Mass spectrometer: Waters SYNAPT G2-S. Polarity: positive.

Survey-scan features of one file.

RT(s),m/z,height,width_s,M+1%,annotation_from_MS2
201,311.182,1.5e4,30,17,
201,119.086,1.4e4,17,-,
201,233.152,1.0e4,21,-,
201,403.135,1.0e4,30,-,
201,249.147,9.1e3,17,-,
201,355.135,7.2e3,25,-,
204,131.050,1.3e6,17,8,
204,103.055,7.9e5,17,-,
204,411.197,3.3e5,12,18,C19H32NaO8+
204,235.167,1.7e4,17,-,
204,306.130,1.7e4,17,-,
204,331.172,1.5e4,12,-,
204,441.207,9.5e3,21,-,
204,321.167,8.3e3,33,-,
209,255.065,4.3e4,16,-,
209,271.059,3.9e4,12,-,
209,287.146,3.8e4,21,-,
209,313.161,3.6e4,16,-,
209,177.164,2.9e4,16,-,
209,369.151,2.2e4,16,-,
209,208.095,2.1e4,29,-,
209,295.187,1.5e4,12,-,
209,309.166,1.2e4,38,-,
209,341.192,9.9e3,25,-,
209,209.153,9.1e3,33,-,
213,319.126,1.2e5,12,-,
213,297.144,1.1e5,12,17,C14H21N2O5+
213,192.102,2.5e4,21,-,
213,207.099,2.4e4,17,-,
213,267.120,2.0e4,17,-,
213,253.141,1.5e4,21,-,
213,239.125,1.2e4,21,-,
213,308.150,1.1e4,21,-,
213,292.115,9.9e3,26,-,
213,455.223,9.6e3,25,-,
213,345.151,8.4e3,45,-,
217,130.065,4.3e4,12,-,
217,267.156,3.7e4,12,-,
217,297.166,1.8e4,16,-,
217,293.135,1.5e4,21,-,
217,393.187,1.1e4,21,-,
217,161.060,1.0e4,33,-,
217,237.147,9.2e3,21,-,
222,251.161,3.7e4,17,-,
222,191.143,2.6e4,17,-,
222,407.166,2.5e4,17,-,
222,269.135,2.0e4,17,-,
222,231.136,1.5e4,17,-,
222,173.133,1.2e4,17,-,
222,203.109,9.0e3,17,-,
222,135.081,7.0e3,21,-,
225,278.136,7.1e5,17,13,
225,413.213,1.1e5,17,-,
225,238.144,9.6e4,14,-,C13H20NO3+
225,156.066,8.8e4,14,-,
225,211.094,7.1e4,14,-,
225,163.112,7.0e4,17,-,
225,413.140,6.3e4,17,-,
225,300.118,6.2e4,26,-,
225,121.102,3.5e4,17,-,
225,237.110,2.8e4,17,-,
225,135.117,2.0e4,17,-,
225,442.204,1.7e4,24,-,
225,306.131,1.5e4,17,-,
225,193.086,1.5e4,17,-,
225,145.101,1.3e4,17,-,
225,119.086,1.3e4,17,-,
225,295.187,1.2e4,12,-,
225,235.132,1.2e4,43,-,
225,372.237,9.9e3,17,-,
230,150.092,1.1e5,17,-,
230,269.172,5.2e4,17,16,
230,280.151,2.7e4,13,-,
230,240.159,1.6e4,21,16,
230,256.153,1.3e4,17,-,
230,399.161,1.0e4,29,21,
230,235.094,7.9e3,29,-,
234,411.161,4.6e4,21,-,
234,357.187,3.5e4,17,-,
234,294.130,3.0e4,12,-,
234,209.117,2.2e4,17,-,
234,179.106,1.2e4,17,-,
234,251.125,9.9e3,33,-,
234,229.122,8.6e3,29,-,
234,123.044,8.0e3,26,-,
239,271.060,8.5e4,16,-,
239,238.105,5.6e4,16,11,
239,367.021,5.1e4,12,15,
239,275.125,1.7e4,29,-,
239,165.091,1.6e4,21,-,
239,141.091,1.3e4,12,-,
239,372.144,1.2e4,12,-,
239,205.085,7.3e3,21,-,
242,369.115,4.0e4,12,-,
242,385.182,2.6e4,26,21,
242,121.065,1.9e4,17,-,
242,185.115,7.1e3,12,-,
246,409.182,2.0e5,12,18,
246,303.131,1.2e5,12,-,
246,195.099,8.1e4,12,-,
